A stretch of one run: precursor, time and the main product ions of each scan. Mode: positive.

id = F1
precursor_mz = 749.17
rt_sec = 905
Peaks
278.1500 [9]
279.2569 [7]
374.2253 [7]
376.2322 [95]
377.1452 [100]
378.3117 [7]
392.9099 [4]
394.0699 [55]
395.0693 [52]
396.2020 [31]
397.2781 [11]
398.1166 [8]
731.0201 [5]

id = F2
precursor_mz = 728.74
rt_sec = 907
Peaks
259.0114 [7]
374.2145 [100]
375.1660 [90]
376.2288 [13]
377.1842 [12]

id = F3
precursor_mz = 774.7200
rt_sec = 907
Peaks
297.1551 [16]
375.1968 [15]
391.0815 [17]
396.1781 [21]
398.4004 [32]
399.4709 [18]
420.3715 [15]
471.4182 [46]
488.9586 [26]
535.2025 [61]
536.3651 [76]
537.2240 [100]
538.1874 [18]
562.1247 [17]
571.8220 [19]
575.3130 [24]
577.5134 [61]
578.2025 [17]
587.9464 [15]
591.2935 [33]
592.7102 [19]
593.5602 [17]
612.5173 [15]
623.5080 [16]
629.1420 [69]
670.0095 [16]
756.4805 [66]
760.5546 [24]

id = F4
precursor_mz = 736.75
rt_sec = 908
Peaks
334.3135 [7]
352.0954 [39]
363.8925 [58]
367.0189 [6]
378.1796 [11]
380.9312 [15]
382.1085 [42]
394.0798 [32]
395.0031 [22]
456.4153 [100]
480.2231 [33]
517.0203 [21]
524.3708 [31]
532.0812 [12]
589.7146 [16]
623.2068 [56]
624.1686 [14]
632.3613 [27]
635.3694 [35]
669.4342 [18]
673.2117 [36]
678.6281 [34]
692.6721 [30]
696.1567 [40]
703.3037 [39]
708.7186 [22]
718.3369 [11]
726.7571 [28]

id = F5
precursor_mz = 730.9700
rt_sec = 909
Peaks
374.1968 [8]
375.4081 [13]
376.2296 [100]
377.2969 [84]
712.2733 [5]
713.2582 [8]

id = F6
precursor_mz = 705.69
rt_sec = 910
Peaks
319.9996 [46]
328.0912 [24]
334.1758 [12]
337.9944 [19]
352.0063 [18]
366.0738 [37]
367.9792 [12]
374.0354 [22]
384.3750 [13]
407.7348 [33]
420.9503 [34]
433.2874 [12]
449.5261 [40]
478.0837 [33]
486.5782 [25]
503.6842 [25]
515.5482 [12]
543.5878 [19]
572.4120 [20]
599.3175 [13]
603.1933 [100]
637.4226 [26]
643.4482 [29]
669.3281 [23]
670.4175 [49]
674.5230 [14]
687.1784 [97]
688.4841 [18]

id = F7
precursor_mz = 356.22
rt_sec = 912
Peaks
116.0536 [48]
117.0625 [9]
153.9219 [15]
181.9941 [8]
195.1868 [21]
200.0634 [100]
222.2173 [9]
223.0422 [41]
228.2594 [6]
239.7852 [5]
240.8924 [4]
320.2336 [4]
337.0967 [24]
338.1309 [43]

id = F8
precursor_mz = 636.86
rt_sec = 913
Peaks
195.0438 [18]
207.8601 [69]
221.0477 [18]
222.9981 [46]
267.0356 [45]
291.9942 [19]
300.2294 [46]
323.2310 [23]
378.3743 [100]
392.3474 [53]
396.1621 [93]
397.2542 [45]
420.2617 [16]
438.4585 [31]
454.1721 [22]
465.1686 [42]
483.0286 [14]
504.3938 [53]
522.3385 [86]
551.2811 [15]
552.8721 [16]
563.3624 [36]
587.7665 [22]
613.2961 [54]
617.3918 [20]
618.5517 [61]
619.3611 [36]
628.4587 [55]

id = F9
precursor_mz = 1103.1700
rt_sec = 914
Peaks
603.1996 [47]
717.8223 [21]
746.4612 [98]
753.1519 [4]
773.3264 [11]
839.3735 [42]
910.8527 [100]
1084.4658 [15]

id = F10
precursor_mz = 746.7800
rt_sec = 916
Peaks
374.0760 [11]
375.3536 [8]
376.2659 [21]
377.3173 [21]
381.1906 [8]
392.0511 [27]
393.1126 [32]
394.2389 [11]
395.4714 [8]
396.3445 [5]
407.7519 [6]
409.2564 [7]
410.0213 [7]
506.9088 [20]
508.0931 [18]
563.1369 [100]
564.1587 [50]
565.2391 [10]
601.1547 [4]
728.9904 [5]

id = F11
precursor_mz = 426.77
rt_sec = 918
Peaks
138.1109 [6]
166.9371 [10]
200.0095 [6]
221.1802 [19]
222.1804 [6]
276.1581 [8]
281.1105 [18]
301.2299 [11]
308.3542 [11]
311.2141 [8]
320.0189 [5]
334.9672 [5]
336.1339 [7]
338.1123 [15]
348.3278 [8]
350.7785 [5]
352.4100 [43]
353.1777 [54]
364.2243 [4]
379.2027 [15]
380.2231 [28]
390.3318 [100]
391.3646 [29]
392.2999 [13]
397.9280 [16]
408.0320 [50]
408.7680 [12]
411.4189 [14]

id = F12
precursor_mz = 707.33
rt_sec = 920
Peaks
347.3307 [54]
354.3482 [86]
369.1448 [82]
386.3770 [53]
449.2144 [37]
452.0688 [28]
468.0010 [10]
476.7506 [100]
492.1075 [33]
509.2612 [12]
523.9248 [43]
528.6600 [28]
537.9456 [16]
545.9644 [12]
558.4728 [43]
562.2200 [41]
563.6753 [17]
592.1547 [38]
609.5859 [19]
631.7675 [22]
635.4384 [63]
645.6378 [48]
654.9875 [91]
664.1451 [81]
671.2454 [50]
675.3586 [48]
688.3748 [86]
689.3073 [22]

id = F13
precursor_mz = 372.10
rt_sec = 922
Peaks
116.1557 [41]
169.9304 [5]
174.9591 [6]
179.0420 [12]
193.2350 [11]
197.9285 [9]
200.0172 [31]
201.0537 [9]
221.1072 [9]
224.1827 [7]
225.1584 [25]
226.1363 [47]
226.9980 [13]
238.1220 [5]
239.8977 [7]
242.0409 [27]
243.2454 [25]
244.1592 [8]
256.2310 [13]
258.9891 [10]
275.1886 [41]
281.1103 [7]
335.7177 [9]
336.3201 [28]
338.2608 [100]
339.2124 [5]
353.4133 [19]
354.0684 [46]

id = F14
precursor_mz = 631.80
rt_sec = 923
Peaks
276.0612 [23]
308.0989 [13]
360.9067 [14]
362.0339 [16]
376.0470 [39]
383.9095 [13]
393.9937 [22]
441.1545 [13]
487.5020 [19]
501.1979 [13]
501.9677 [21]
507.3141 [13]
515.9847 [24]
516.7551 [14]
520.2681 [14]
529.0394 [37]
534.0161 [22]
571.3335 [24]
572.0376 [18]
584.6403 [16]
585.3239 [15]
586.7852 [16]
595.2350 [15]
597.4948 [32]
599.0143 [20]
602.3390 [33]
613.5444 [100]
614.4568 [18]

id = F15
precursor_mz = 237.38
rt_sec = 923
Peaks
119.1348 [12]
123.1334 [73]
127.0926 [10]
138.9669 [19]
147.1017 [22]
149.0570 [38]
151.0831 [26]
155.1377 [100]
172.8829 [8]
181.0221 [18]
192.2273 [46]
197.0898 [60]
201.1635 [11]
207.2353 [66]
210.2673 [45]
212.2360 [19]
214.0537 [23]
232.1322 [11]

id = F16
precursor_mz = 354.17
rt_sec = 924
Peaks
116.0648 [67]
175.1600 [24]
183.0916 [5]
195.1994 [8]
220.9776 [30]
336.0583 [100]

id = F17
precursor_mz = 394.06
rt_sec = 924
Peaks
138.0779 [9]
193.0740 [27]
194.0232 [7]
263.0956 [4]
274.2834 [5]
278.1336 [47]
292.1112 [100]
358.0612 [7]
359.1092 [12]
375.2753 [17]
376.2631 [55]

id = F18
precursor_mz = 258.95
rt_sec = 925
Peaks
89.0939 [71]
147.0724 [29]
179.8572 [20]
197.1872 [23]
199.1336 [24]
202.1797 [7]
203.1056 [47]
217.2401 [25]
223.9745 [18]
232.1488 [22]
235.7577 [34]
240.0639 [89]
241.1005 [100]
241.7245 [13]

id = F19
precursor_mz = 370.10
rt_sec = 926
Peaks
114.1140 [8]
116.1507 [13]
154.2009 [6]
170.0625 [15]
193.0808 [8]
197.9950 [100]
200.0814 [44]
209.1153 [4]
216.0990 [64]
223.1335 [7]
224.1291 [7]
237.1064 [8]
240.8364 [4]
242.0797 [41]
256.1393 [12]
257.1469 [27]
258.1304 [5]
310.1227 [10]
324.1695 [23]
336.1056 [28]
351.1845 [5]
352.0896 [47]

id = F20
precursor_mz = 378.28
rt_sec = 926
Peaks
138.0349 [16]
194.1361 [7]
195.0670 [6]
222.1254 [4]
263.0788 [6]
279.1290 [6]
280.1339 [18]
281.1468 [20]
360.1130 [100]

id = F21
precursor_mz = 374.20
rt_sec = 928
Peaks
138.1248 [52]
193.1214 [5]
233.1351 [8]
259.0692 [100]
277.2116 [26]
340.2048 [5]
355.0732 [4]
356.1851 [21]

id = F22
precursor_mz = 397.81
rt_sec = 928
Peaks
160.0016 [100]
161.1447 [4]
216.0551 [21]
244.7377 [7]
352.2699 [16]
367.9777 [8]
369.0264 [18]
378.4201 [4]
380.3044 [11]

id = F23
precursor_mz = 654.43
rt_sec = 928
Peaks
483.3784 [20]
490.5199 [4]
495.3585 [8]
508.3395 [100]
509.5209 [10]
557.3453 [34]
636.3505 [15]

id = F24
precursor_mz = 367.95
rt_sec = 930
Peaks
116.1127 [18]
128.0095 [4]
130.1623 [6]
209.9348 [17]
222.0947 [56]
224.0685 [8]
237.1698 [15]
238.2055 [5]
240.1824 [8]
254.2478 [6]
256.0447 [100]
266.1869 [4]
336.2881 [10]
338.2473 [16]
350.2911 [11]

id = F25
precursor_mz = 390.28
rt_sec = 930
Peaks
151.9716 [20]
208.0590 [16]
248.0251 [55]
261.0986 [7]
275.0233 [5]
302.2145 [7]
311.2007 [7]
344.3410 [4]
353.9948 [5]
355.2120 [4]
360.2181 [6]
371.0341 [5]
372.1128 [100]
373.1896 [10]

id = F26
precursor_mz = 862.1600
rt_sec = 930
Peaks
244.1868 [42]
280.1949 [7]
358.3115 [6]
459.1792 [10]
477.0752 [6]
490.2496 [13]
494.3123 [7]
495.3619 [4]
591.0330 [4]
592.0692 [9]
601.0762 [17]
618.7981 [61]
703.2554 [5]
720.2169 [100]
721.1145 [19]
721.7569 [4]
738.2833 [40]
809.4132 [6]
843.3068 [21]
845.1249 [95]

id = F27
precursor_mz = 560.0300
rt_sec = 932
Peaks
316.1905 [7]
343.0137 [16]
350.6881 [13]
360.2143 [100]
364.1911 [8]
390.2189 [14]
392.4193 [6]
398.0776 [6]
407.8881 [7]
412.4396 [32]
413.4612 [10]
415.1582 [21]
426.3996 [13]
442.9474 [16]
444.2504 [46]
445.5165 [16]
446.3028 [15]
473.8299 [8]
481.2166 [5]
486.2032 [8]
487.3551 [7]
499.4656 [7]
501.5738 [6]
514.1664 [9]
529.1797 [10]
541.2483 [68]
542.2095 [84]
548.2041 [10]

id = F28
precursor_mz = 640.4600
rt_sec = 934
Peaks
469.3631 [34]
476.3700 [7]
481.3486 [20]
494.3524 [100]
507.3829 [5]
525.3336 [6]
543.3339 [100]
622.3270 [33]

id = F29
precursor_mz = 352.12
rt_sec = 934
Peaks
113.9889 [12]
128.1592 [12]
130.0929 [67]
131.0755 [13]
167.1903 [9]
193.1392 [65]
194.1914 [100]
195.1656 [9]
198.0459 [42]
209.0998 [15]
210.2482 [21]
211.2301 [13]
212.1005 [13]
218.9971 [12]
223.2099 [43]
224.1048 [53]
226.1637 [9]
237.2686 [36]
290.0638 [11]
291.0618 [60]
291.9776 [82]
306.0010 [27]
318.3724 [13]
319.0405 [26]
319.8352 [72]
324.2760 [40]
332.9194 [9]
334.2151 [68]

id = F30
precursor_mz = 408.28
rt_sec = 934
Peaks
206.9813 [18]
306.1209 [100]
373.1773 [15]
390.2440 [57]

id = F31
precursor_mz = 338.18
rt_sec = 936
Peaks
114.0776 [100]
116.1185 [16]
132.0526 [6]
179.1178 [5]
194.2315 [4]
198.0807 [5]
207.0826 [10]
210.2006 [9]
274.2652 [7]
292.3043 [23]
320.1094 [61]

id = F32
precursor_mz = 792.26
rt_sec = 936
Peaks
300.0318 [17]
398.2228 [13]
400.1149 [20]
421.2775 [38]
439.1624 [12]
496.9396 [18]
529.5664 [24]
535.3500 [22]
536.5809 [35]
537.5022 [100]
547.5801 [26]
549.0886 [13]
551.5161 [14]
554.2428 [19]
588.0636 [21]
589.3359 [17]
646.7934 [35]
648.3334 [13]
662.8168 [13]
674.6580 [12]
676.7671 [16]
678.4069 [74]
689.9540 [29]
691.1456 [29]
756.0875 [21]
773.1371 [39]
773.7946 [34]
774.5574 [27]

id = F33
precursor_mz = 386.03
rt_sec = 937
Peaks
116.1218 [8]
130.1714 [16]
200.1112 [10]
214.0696 [14]
242.0368 [36]
254.2107 [22]
260.1964 [5]
270.8637 [8]
272.1605 [5]
336.1864 [5]
339.0643 [4]
339.9640 [11]
350.1562 [7]
352.2251 [31]
354.1006 [19]
368.2615 [100]

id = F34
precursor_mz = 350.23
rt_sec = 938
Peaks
130.0451 [21]
193.1552 [100]
207.2082 [10]
209.1825 [84]
235.0966 [8]
290.0310 [43]
303.9366 [13]
318.1340 [14]
332.1832 [9]

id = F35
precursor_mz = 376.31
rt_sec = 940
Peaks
138.0174 [38]
164.9802 [4]
194.1673 [29]
244.1603 [7]
261.0553 [33]
262.2027 [4]
263.1749 [5]
279.0831 [100]
314.2471 [8]
358.2351 [81]

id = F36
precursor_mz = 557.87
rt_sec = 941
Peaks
226.0655 [14]
279.1713 [12]
318.7227 [12]
353.6584 [17]
371.1572 [24]
372.1979 [39]
407.7322 [12]
409.8640 [16]
410.8110 [19]
411.4199 [42]
434.2978 [15]
441.4572 [13]
442.3512 [22]
457.7461 [30]
460.1800 [15]
463.9318 [17]
469.4337 [46]
505.0069 [28]
507.2579 [17]
510.3161 [66]
511.2796 [13]
522.6544 [32]
523.3947 [62]
528.1840 [20]
538.4819 [37]
539.3342 [100]
540.5116 [25]
541.2440 [39]

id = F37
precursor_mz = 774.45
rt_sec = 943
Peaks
234.1357 [11]
348.0704 [24]
398.1462 [57]
399.1876 [34]
401.4391 [30]
472.0240 [19]
485.3542 [16]
493.3943 [23]
517.0850 [10]
533.2228 [34]
535.1501 [100]
536.2653 [16]
537.0856 [18]
559.4305 [26]
587.5345 [13]
605.0591 [16]
630.1597 [10]
638.2357 [9]
662.6584 [19]
681.8155 [11]
686.4883 [10]
698.3002 [14]
703.2766 [30]
735.5785 [9]
738.0164 [13]
741.4353 [13]
742.4191 [11]
756.1125 [79]

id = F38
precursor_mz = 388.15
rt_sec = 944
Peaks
254.1806 [8]
255.1247 [18]
259.0071 [16]
300.1201 [9]
342.1848 [5]
353.1779 [15]
355.3273 [7]
369.1244 [100]
370.2681 [96]
371.2113 [5]

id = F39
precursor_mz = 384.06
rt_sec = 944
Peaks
116.1381 [100]
125.1261 [33]
141.9601 [8]
160.1424 [9]
170.8609 [5]
223.1335 [15]
226.9885 [8]
238.1725 [4]
240.0241 [8]
253.9221 [14]
266.1512 [51]
268.7463 [23]
272.2189 [16]
307.0407 [5]
323.1653 [4]
326.1751 [4]
327.0159 [4]
338.0677 [35]
347.1879 [6]
348.2313 [12]
350.1078 [40]
355.2564 [4]
365.2391 [24]
366.0222 [32]

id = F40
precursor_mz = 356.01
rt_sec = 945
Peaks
116.1535 [19]
117.1249 [7]
193.1198 [48]
194.1615 [80]
200.0957 [6]
208.0938 [6]
209.2359 [7]
223.1652 [7]
224.0765 [5]
240.1665 [6]
241.1829 [9]
337.1169 [100]
338.2218 [14]

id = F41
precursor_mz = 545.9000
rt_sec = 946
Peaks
174.2111 [7]
214.0906 [17]
286.8248 [20]
326.6968 [79]
333.9805 [12]
345.3998 [6]
360.0897 [80]
361.3762 [6]
376.2527 [8]
378.3526 [62]
391.3559 [57]
407.1878 [19]
420.3867 [21]
421.8535 [44]
426.5247 [16]
431.2252 [25]
441.4553 [20]
459.8807 [5]
473.2801 [56]
476.9149 [20]
481.1292 [13]
499.8864 [16]
510.4562 [14]
513.4193 [4]
515.5696 [17]
517.7843 [10]
526.8568 [100]
527.9440 [8]

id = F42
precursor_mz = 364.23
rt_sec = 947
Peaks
138.0405 [7]
163.0581 [22]
194.0950 [9]
262.1096 [100]
267.2455 [10]
329.1543 [5]
346.3451 [20]

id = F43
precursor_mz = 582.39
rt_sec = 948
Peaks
411.3248 [13]
423.3530 [7]
435.4938 [9]
436.3153 [48]
467.2404 [5]
485.2505 [53]
563.3241 [100]
564.3643 [36]

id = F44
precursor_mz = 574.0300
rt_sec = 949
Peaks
220.2351 [19]
276.3180 [17]
318.8965 [14]
327.9261 [17]
335.3570 [21]
346.2650 [9]
385.8751 [13]
392.3904 [28]
399.8182 [18]
409.1903 [6]
431.7588 [20]
436.4534 [11]
438.1535 [24]
442.4466 [6]
449.3809 [43]
450.2175 [10]
456.7550 [9]
476.2226 [21]
485.0026 [5]
501.4156 [12]
504.2277 [9]
525.2058 [7]
529.2136 [19]
530.4136 [5]
538.3093 [30]
545.3887 [17]
555.2944 [100]
556.2057 [52]

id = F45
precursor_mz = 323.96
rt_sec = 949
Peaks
114.0838 [23]
116.1416 [92]
123.0043 [7]
124.9314 [13]
125.9943 [4]
152.0539 [6]
161.0769 [7]
163.0648 [9]
163.9180 [6]
165.1487 [5]
173.1258 [5]
183.2074 [12]
192.2043 [9]
207.1496 [17]
209.0202 [35]
210.8476 [5]
212.1044 [21]
238.2641 [25]
239.2313 [10]
251.1896 [8]
277.3259 [16]
278.2515 [39]
305.2029 [27]
306.0616 [100]
318.7115 [8]

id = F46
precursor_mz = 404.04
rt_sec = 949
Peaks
130.1184 [20]
138.1442 [16]
153.0011 [11]
177.9965 [17]
179.8487 [16]
185.1929 [11]
186.0222 [11]
196.1359 [21]
197.9648 [12]
206.2440 [13]
214.2312 [23]
223.8499 [21]
243.2206 [15]
246.0604 [21]
275.3469 [36]
279.2875 [13]
289.2554 [24]
290.2293 [18]
292.0883 [12]
307.2346 [15]
332.3875 [12]
342.3137 [22]
358.2564 [61]
368.2265 [30]
377.4149 [18]
385.0811 [21]
386.0754 [100]
386.9332 [32]

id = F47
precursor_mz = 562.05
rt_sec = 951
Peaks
414.1896 [34]
415.1904 [100]
416.2207 [14]

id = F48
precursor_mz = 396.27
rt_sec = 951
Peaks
160.1395 [5]
279.0964 [5]
280.1540 [5]
349.1653 [5]
360.1474 [20]
377.6787 [38]
378.3284 [100]

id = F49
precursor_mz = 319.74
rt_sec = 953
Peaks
91.1165 [6]
108.9944 [8]
114.0625 [24]
116.0258 [62]
123.0193 [7]
135.1087 [37]
137.1277 [5]
149.1523 [61]
151.1487 [9]
177.0845 [23]
182.0215 [14]
187.1987 [14]
191.1874 [5]
194.0428 [14]
204.2484 [4]
205.2340 [79]
210.1665 [25]
226.2351 [10]
238.2086 [11]
250.2952 [10]
274.2662 [100]
276.1407 [7]
292.1226 [33]
295.8195 [5]
301.2278 [25]
302.2595 [29]
303.9875 [4]

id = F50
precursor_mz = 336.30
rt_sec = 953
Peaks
116.0556 [12]
193.1509 [100]
289.9718 [15]

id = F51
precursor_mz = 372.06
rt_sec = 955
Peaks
114.1070 [16]
138.0163 [12]
170.0202 [13]
171.0476 [14]
179.2246 [6]
193.0630 [18]
197.9670 [72]
198.9325 [53]
200.0496 [25]
203.0472 [5]
215.2300 [15]
216.1942 [38]
217.1254 [39]
218.2501 [9]
226.2477 [15]
240.1334 [5]
257.1857 [31]
272.7407 [5]
275.1213 [51]
312.1645 [9]
324.2889 [11]
325.0529 [34]
326.2559 [14]
330.2366 [36]
336.2087 [51]
338.0873 [100]
352.9350 [29]
353.9975 [93]

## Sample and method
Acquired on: LTQ Advantage Max spectrometer
Study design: Purified secondary metabolites from marine cyanobacteria were analysed by mass spectrometry, apparently as reference spectra for a molecular networking library. The runs are individual compounds, not a comparative experiment.
Run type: standard
Method: LTQ Advantage Max
Title: Cyanobacteria, secondary metabolites
